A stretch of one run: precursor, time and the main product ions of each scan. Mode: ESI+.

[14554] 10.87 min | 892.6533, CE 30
155.9802   2.2 / 184.0732   100.0 / 264.9012   2.7 / 342.3490   2.4 / 383.8511   2.2 / 392.1081   2.4 / 460.0152   2.6 / 834.6019   6.2

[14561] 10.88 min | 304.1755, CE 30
56.5941   93.1 / 71.4560   97.4 / 84.2007   79.1 / 165.3045   95.2 / 175.5614   100.0

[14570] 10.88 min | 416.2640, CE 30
200.9426   91.3 / 235.2762   100.0 / 308.6648   94.6 / 405.4119   92.5

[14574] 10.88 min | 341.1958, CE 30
65.3457   100.0 / 109.0439   92.2

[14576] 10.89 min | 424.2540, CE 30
50.9709   95.4 / 76.7333   79.3 / 119.5796   90.3 / 133.0868   100.0

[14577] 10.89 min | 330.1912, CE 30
68.7143   90.2 / 85.0492   100.0 / 109.2818   95.6 / 168.6026   95.5

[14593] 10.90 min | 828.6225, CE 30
142.9509   4.7 / 145.5326   4.6 / 184.0731   100.0 / 189.4181   4.7 / 254.5114   4.8 / 524.0530   5.4

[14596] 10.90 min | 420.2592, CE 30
54.4574   87.1 / 57.8535   87.0 / 62.4014   92.5 / 100.1492   99.7 / 157.1458   100.0 / 275.2976   91.7

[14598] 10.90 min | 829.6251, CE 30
146.9816   49.7 / 184.0726   54.5 / 430.4874   5.7 / 647.5013   100.0 / 771.4927   22.8

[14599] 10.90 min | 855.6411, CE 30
108.0701   9.3 / 146.9815   54.6 / 184.0733   100.0 / 363.1028   9.1 / 651.5356   12.3 / 673.5167   81.2 / 713.2312   11.1 / 797.5135   25.1

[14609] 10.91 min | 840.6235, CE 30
100.9438   4.8 / 184.0732   100.0 / 257.2325   5.0 / 289.1334   5.8 / 327.2878   5.6 / 782.5702   6.9

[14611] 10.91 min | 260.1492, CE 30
57.5270   100.0 / 62.0660   80.5 / 92.7081   82.2 / 128.5575   85.6

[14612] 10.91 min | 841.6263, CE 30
146.9814   71.3 / 184.0732   78.5 / 185.0772   8.2 / 347.7055   7.0 / 353.3025   12.4 / 379.4357   8.6 / 637.5225   14.6 / 659.5018   100.0 / 783.4963   27.8

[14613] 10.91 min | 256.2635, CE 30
54.9209   15.8 / 72.9209   17.8 / 97.9596   19.1 / 118.9517   18.9 / 256.2628   100.0

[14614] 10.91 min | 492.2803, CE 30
59.3783   80.2 / 77.9218   76.1 / 93.7509   90.4 / 126.5778   100.0 / 248.5645   72.9

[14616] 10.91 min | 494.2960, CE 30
59.4132   93.6 / 59.7412   100.0 / 61.7774   86.8 / 69.6496   82.7 / 101.0249   99.0 / 125.0507   77.1 / 136.3638   82.3 / 182.9531   86.1

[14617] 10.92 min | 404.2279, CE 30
88.1122   100.0 / 112.0756   50.5 / 117.0722   47.0 / 147.8339   47.8 / 251.0718   51.1 / 265.9424   45.0

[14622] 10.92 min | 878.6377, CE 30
99.0578   2.1 / 184.0731   100.0 / 185.0769   2.6 / 341.1766   2.1 / 820.5831   4.6

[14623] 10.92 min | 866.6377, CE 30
184.0731   100.0 / 808.5844   5.2

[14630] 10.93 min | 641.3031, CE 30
75.9020   100.0 / 83.2665   88.7 / 201.4429   78.8

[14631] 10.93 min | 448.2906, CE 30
88.1118   100.0 / 172.8394   43.0 / 231.2223   53.8 / 262.8734   49.8 / 376.4378   44.9 / 399.0844   44.7

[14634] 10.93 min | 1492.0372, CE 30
150.8315   26.1 / 184.0741   100.0 / 599.4995   71.7 / 600.5151   58.3 / 611.4990   63.4 / 612.5098   39.9

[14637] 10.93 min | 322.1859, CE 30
55.9183   77.3 / 59.9320   78.1 / 67.9909   100.0 / 265.9354   80.3

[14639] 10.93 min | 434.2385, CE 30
54.7288   100.0 / 97.0644   96.7 / 117.3727   77.0 / 121.6628   76.8 / 169.2545   77.0 / 178.4112   81.5 / 253.0977   87.9 / 324.6932   73.4

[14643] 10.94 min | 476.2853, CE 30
75.6697   85.3 / 91.9158   78.0 / 186.1063   94.6 / 211.2742   100.0 / 359.7045   92.4

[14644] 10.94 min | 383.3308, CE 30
118.9390   24.7 / 122.9423   25.0 / 123.0799   26.1 / 345.7203   29.0 / 348.9303   27.7 / 383.3289   100.0

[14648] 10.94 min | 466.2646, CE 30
64.0487   91.5 / 111.0799   82.7 / 157.0376   100.0 / 212.7772   88.1

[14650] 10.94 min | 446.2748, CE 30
51.2638   85.9 / 70.5781   84.8 / 77.4247   83.0 / 102.1547   90.9 / 134.9665   100.0 / 275.3889   96.6

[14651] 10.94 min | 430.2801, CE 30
52.4971   89.9 / 53.5057   89.9 / 53.6945   86.7 / 54.1627   89.6 / 134.5414   100.0 / 390.5829   93.3

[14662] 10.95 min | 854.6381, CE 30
152.8906   8.2 / 184.0732   100.0 / 509.3607   7.2 / 796.5974   7.2

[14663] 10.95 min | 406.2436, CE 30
51.4787   81.7 / 174.3506   89.0 / 324.1182   86.1 / 361.2837   100.0

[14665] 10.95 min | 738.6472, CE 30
94.9246   3.5 / 112.9820   3.6 / 166.8974   3.1 / 184.0732   100.0 / 240.0853   3.3 / 423.4464   3.9

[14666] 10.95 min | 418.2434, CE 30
55.2932   76.2 / 81.6780   73.7 / 89.6433   69.9 / 90.8338   73.3 / 94.3574   79.6 / 135.1193   85.9 / 306.0479   79.6 / 410.3521   100.0

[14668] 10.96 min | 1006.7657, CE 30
111.8636   7.8 / 184.1693   53.8 / 202.1076   9.8 / 302.1964   8.1 / 340.3216   61.3 / 385.2680   12.5 / 623.4995   20.4 / 705.5774   11.6 / 906.6881   13.6 / 1006.7664   100.0

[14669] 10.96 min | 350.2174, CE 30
76.9119   88.1 / 106.8712   100.0 / 335.5718   99.4

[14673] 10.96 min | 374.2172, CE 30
52.1565   87.6 / 59.7224   91.8 / 64.6801   100.0 / 72.5556   89.6

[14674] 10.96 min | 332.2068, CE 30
65.0397   78.2 / 90.8696   70.9 / 149.9392   100.0 / 181.9800   83.2

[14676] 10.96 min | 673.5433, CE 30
88.1119   100.0 / 297.0034   3.6 / 343.1714   3.6 / 434.8953   4.1

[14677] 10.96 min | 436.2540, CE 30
51.9173   37.6 / 123.0799   35.6 / 149.0238   100.0 / 161.0095   34.3 / 177.0802   43.5 / 178.1063   42.8 / 242.2608   34.6 / 351.7246   36.2

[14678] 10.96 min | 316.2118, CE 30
50.6164   88.9 / 58.6943   96.4 / 73.6744   91.7 / 82.5796   100.0 / 103.6878   74.2 / 214.0078   80.0 / 289.3699   77.1

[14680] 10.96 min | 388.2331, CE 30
54.9606   57.0 / 67.0152   51.2 / 88.1122   100.0 / 98.0468   61.1 / 382.6904   59.0

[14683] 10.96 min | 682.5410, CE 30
84.8910   97.1 / 109.9029   97.3 / 169.8820   89.7 / 227.7483   89.1 / 228.7449   90.8 / 240.0532   89.9 / 261.2458   89.9 / 365.9072   97.7 / 486.1472   95.5 / 676.3132   100.0

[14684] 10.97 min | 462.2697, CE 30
67.9997   79.2 / 152.8883   83.7 / 195.9803   78.4 / 206.2175   100.0 / 221.1133   74.7

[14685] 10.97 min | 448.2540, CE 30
88.1123   100.0 / 255.9274   64.5 / 285.7864   54.6 / 295.7428   50.8

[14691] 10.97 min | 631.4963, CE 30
68.9166   8.1 / 273.3187   9.3 / 474.3140   100.0 / 530.3737   87.6 / 586.4399   61.9

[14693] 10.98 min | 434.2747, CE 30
77.0280   82.9 / 136.0437   81.4 / 318.0196   74.0 / 325.7848   100.0

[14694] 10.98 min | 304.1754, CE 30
59.9626   93.2 / 64.7096   87.0 / 82.5497   82.5 / 145.1049   100.0 / 194.3370   89.1

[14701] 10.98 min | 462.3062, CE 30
88.1118   100.0 / 131.9752   78.9 / 161.9653   76.3 / 381.4688   73.4

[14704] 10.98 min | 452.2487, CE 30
66.6800   78.8 / 75.3044   78.1 / 78.8179   81.2 / 89.0598   100.0 / 101.0603   90.5 / 120.4844   90.6

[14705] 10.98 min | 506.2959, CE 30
60.8855   82.4 / 105.5282   100.0 / 119.3272   89.3 / 119.7671   76.9 / 383.3546   86.9 / 416.1345   94.5

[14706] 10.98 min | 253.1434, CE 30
64.3671   100.0 / 70.6388   91.5 / 92.4610   97.3

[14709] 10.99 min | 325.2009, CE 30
56.9405   67.0 / 104.9259   83.5 / 161.2121   100.0 / 165.8593   94.9 / 260.2671   74.0

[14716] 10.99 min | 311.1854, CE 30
51.4152   96.9 / 58.4777   87.9 / 58.5211   90.5 / 253.3166   100.0

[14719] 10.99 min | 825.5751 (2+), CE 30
184.0526   4.2 / 184.0733   100.0 / 185.0773   13.7 / 186.0778   11.8 / 526.3350   3.7 / 647.5052   9.0 / 648.4989   4.3 / 656.3007   4.5 / 659.4989   11.3 / 830.5648   8.0

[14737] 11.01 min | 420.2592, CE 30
133.2691   100.0 / 188.2803   81.1 / 295.5340   92.5

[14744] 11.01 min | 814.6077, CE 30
86.9847   23.8 / 124.9280   26.1 / 170.0573   27.4 / 184.0735   70.2 / 185.9083   34.6 / 587.5030   100.0

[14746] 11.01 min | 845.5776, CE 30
146.9814   23.1 / 160.8201   27.9 / 162.9560   40.6 / 184.0736   100.0 / 545.3587   25.5 / 678.7606   26.8 / 759.5646   27.8 / 787.4793   31.9

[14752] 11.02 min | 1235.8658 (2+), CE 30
184.0731   100.0 / 482.8549   6.5 / 524.3141   9.3 / 647.4996   8.2 / 659.5043   20.8 / 660.5048   10.8 / 783.4908   7.6 / 842.5653   20.6 / 1183.4868   6.8 / 1235.8569   8.3

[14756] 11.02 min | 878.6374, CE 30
184.0732   100.0 / 820.5848   5.6

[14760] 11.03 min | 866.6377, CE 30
184.0732   100.0 / 222.9773   2.5 / 424.9003   2.5 / 808.5735   4.1

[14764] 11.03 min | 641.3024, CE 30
73.1696   100.0 / 73.7021   99.4 / 102.9839   95.7 / 158.3240   92.9 / 264.4406   99.5

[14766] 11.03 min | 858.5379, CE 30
101.0388   31.2 / 162.9559   100.0 / 174.0509   26.8 / 482.6921   28.0 / 799.4681   70.2

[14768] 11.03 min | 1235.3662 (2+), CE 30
184.0734   100.0 / 629.3087   7.3 / 659.5034   22.7 / 771.4915   7.4 / 783.4946   8.5 / 820.5807   12.9 / 830.5757   11.3 / 842.5717   13.2 / 1181.4554   7.8 / 1358.8717   8.2

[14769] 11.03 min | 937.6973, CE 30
184.0732   100.0 / 211.8702   3.0 / 300.0121   5.5 / 301.0146   4.9 / 518.3611   4.5 / 524.3116   9.6 / 525.3182   4.9 / 820.5859   6.0

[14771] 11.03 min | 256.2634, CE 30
50.6848   31.0 / 107.2631   30.4 / 108.9935   26.3 / 250.6432   28.8 / 256.2638   100.0

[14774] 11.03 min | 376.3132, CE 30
60.2536   82.2 / 82.2315   100.0 / 94.0972   80.9 / 104.7443   94.1 / 115.8205   90.6 / 125.4668   95.8 / 338.1606   95.5

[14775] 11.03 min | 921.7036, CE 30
143.1541   23.0 / 157.9708   26.9 / 184.0736   100.0 / 495.5405   27.4 / 864.3207   26.1

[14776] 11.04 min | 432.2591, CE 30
55.1557   82.4 / 67.9943   100.0 / 92.7744   84.8 / 409.6171   91.8

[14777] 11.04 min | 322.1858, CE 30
57.8122   94.7 / 70.7986   84.2 / 72.6678   82.1 / 87.1005   100.0 / 123.5667   84.9 / 145.9371   77.6 / 174.1758   96.6

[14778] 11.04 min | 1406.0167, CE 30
146.9839   39.2 / 184.0732   100.0 / 405.1674   45.9 / 520.2891   45.9 / 910.3134   44.3

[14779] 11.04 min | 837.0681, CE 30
184.0729   100.0 / 185.0775   17.3 / 186.0768   14.4 / 283.3333   10.9 / 361.8690   11.3

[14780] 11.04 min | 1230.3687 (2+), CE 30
184.0733   100.0 / 354.7587   16.4 / 453.0583   15.4 / 1750.7448   18.0

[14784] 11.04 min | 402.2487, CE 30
71.0024   83.3 / 72.9047   88.1 / 74.0352   86.3 / 94.9043   78.7 / 109.0640   100.0 / 276.8669   80.4

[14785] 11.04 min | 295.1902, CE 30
101.9462   86.2 / 183.8693   92.7 / 237.0244   88.8 / 280.8114   100.0

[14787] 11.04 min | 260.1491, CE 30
50.6789   100.0 / 52.1501   90.4 / 55.7180   83.1 / 76.8762   79.0 / 79.5974   80.6 / 86.9828   75.0 / 99.6317   88.7 / 125.2037   84.9

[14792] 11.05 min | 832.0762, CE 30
146.9815   39.1 / 184.0732   100.0 / 185.0761   6.9 / 524.3143   10.2 / 648.5049   32.7 / 649.5076   8.3 / 659.5041   19.5 / 660.5068   13.4 / 772.5002   8.8 / 783.4932   10.8

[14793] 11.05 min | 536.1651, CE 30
73.0468   10.0 / 149.0446   41.5 / 167.0554   12.0 / 281.0511   61.5 / 299.0615   100.0 / 326.9662   10.7 / 341.0164   9.8 / 344.9753   16.5 / 359.0271   11.8 / 415.0374   33.7

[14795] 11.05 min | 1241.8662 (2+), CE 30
184.0731   100.0 / 518.3580   9.1 / 524.3112   15.9 / 659.4988   30.1 / 660.5014   11.7 / 783.4914   25.5 / 820.5867   15.7 / 821.5880   6.0 / 842.5603   22.5 / 843.5754   9.1

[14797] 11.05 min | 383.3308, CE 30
55.4655   25.9 / 56.3875   21.2 / 57.4138   20.7 / 61.5130   30.0 / 90.8497   26.2 / 92.7951   26.3 / 104.6976   22.2 / 361.0009   23.7 / 383.3304   100.0

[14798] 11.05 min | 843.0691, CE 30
146.9816   69.1 / 353.3044   7.7 / 487.2225   4.8 / 637.5187   10.1 / 638.5230   4.1 / 659.5005   100.0 / 660.5043   47.9 / 783.4926   30.1 / 784.4944   16.8

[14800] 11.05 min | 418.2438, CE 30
75.0845   85.2 / 103.1284   74.1 / 130.1486   85.9 / 169.9856   86.9 / 188.2309   72.9 / 198.8463   78.7 / 350.0177   100.0

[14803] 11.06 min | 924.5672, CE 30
146.9822   40.2 / 147.1254   19.5 / 184.0732   64.0 / 596.0781   21.7 / 659.4985   100.0 / 783.4905   46.4 / 842.5690   41.6

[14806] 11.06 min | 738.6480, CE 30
130.0142   5.6 / 140.1455   4.9 / 184.0732   100.0 / 206.1046   5.6

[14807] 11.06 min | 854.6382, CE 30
182.9949   18.5 / 184.0732   100.0 / 221.0022   15.5 / 302.0306   14.6 / 759.8528   18.4

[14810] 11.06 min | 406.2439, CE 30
52.9140   83.2 / 69.9044   97.9 / 94.8678   90.2 / 196.9484   93.0 / 224.0166   100.0 / 403.4976   90.5

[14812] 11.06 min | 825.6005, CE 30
102.0552   11.2 / 146.9821   6.3 / 184.0733   100.0 / 185.0769   27.8 / 186.0775   27.7 / 187.0822   8.7 / 252.1597   4.0 / 316.2169   3.7 / 659.5110   5.3

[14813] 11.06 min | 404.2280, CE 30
62.7078   90.3 / 106.0556   100.0

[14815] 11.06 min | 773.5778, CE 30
184.0732   100.0 / 185.0775   27.1 / 186.0779   22.6 / 462.4159   17.6 / 710.6842   18.6

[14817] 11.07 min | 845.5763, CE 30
146.9819   75.8 / 147.9857   20.0 / 163.9728   18.8 / 177.9429   19.0 / 659.4905   21.3 / 661.5117   69.4 / 662.5072   100.0 / 785.4909   23.9 / 786.5043   58.7 / 845.5820   31.3

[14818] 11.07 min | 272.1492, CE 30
71.7310   96.0 / 72.5808   74.2 / 74.7041   75.0 / 77.7717   73.9 / 111.0439   100.0 / 220.8291   78.8 / 239.2303   75.2 / 247.6591   73.8

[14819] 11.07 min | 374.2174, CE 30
57.4346   97.7 / 59.3411   76.1 / 60.6557   90.9 / 68.8285   83.1 / 104.6303   88.6 / 156.4137   93.1 / 337.3589   95.4 / 358.0424   100.0

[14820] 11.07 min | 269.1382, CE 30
53.6055   100.0 / 99.5738   86.9 / 142.9095   89.7 / 146.9451   90.0 / 211.0699   95.3

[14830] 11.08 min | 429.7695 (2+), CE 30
159.4830   28.6 / 224.9149   32.1 / 341.1798   100.0 / 342.1834   44.8 / 518.3585   73.6 / 827.9926   31.5

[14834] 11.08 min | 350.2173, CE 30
53.3137   99.9 / 58.3403   77.8 / 67.1764   82.3 / 95.3788   75.7 / 100.9621   80.2 / 133.2097   79.6 / 142.8993   100.0 / 237.6793   83.6 / 245.4811   83.3

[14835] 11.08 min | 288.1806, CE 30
103.2496   32.6 / 105.6116   31.9 / 106.0861   100.0 / 144.1834   31.0 / 219.0912   41.3

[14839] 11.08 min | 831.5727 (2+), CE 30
160.7738   7.4 / 184.0731   100.0 / 185.0773   10.6 / 524.3117   17.2 / 649.5048   13.0 / 659.5009   11.2 / 660.5077   17.4 / 784.5038   9.4 / 921.2226   8.0 / 1016.2252   8.8

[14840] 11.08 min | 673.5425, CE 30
88.1121   100.0 / 166.9864   39.3 / 179.8591   42.1 / 302.9775   38.8 / 388.0021   33.5 / 393.6675   41.2 / 567.2803   36.9

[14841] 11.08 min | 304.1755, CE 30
53.7901   82.8 / 64.6074   83.2 / 71.3368   82.4 / 86.6566   81.2 / 93.6606   100.0 / 155.9590   81.5 / 276.2441   91.4

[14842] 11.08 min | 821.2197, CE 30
86.0963   3.3 / 184.0734   100.0 / 185.0766   4.3

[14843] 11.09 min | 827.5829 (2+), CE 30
184.0745   100.0 / 325.0013   76.7

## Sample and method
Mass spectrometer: Thermo Orbitrap ID-X Tribrid
Method: positive mode lipidomics, C18
Run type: pooled QC
Sample: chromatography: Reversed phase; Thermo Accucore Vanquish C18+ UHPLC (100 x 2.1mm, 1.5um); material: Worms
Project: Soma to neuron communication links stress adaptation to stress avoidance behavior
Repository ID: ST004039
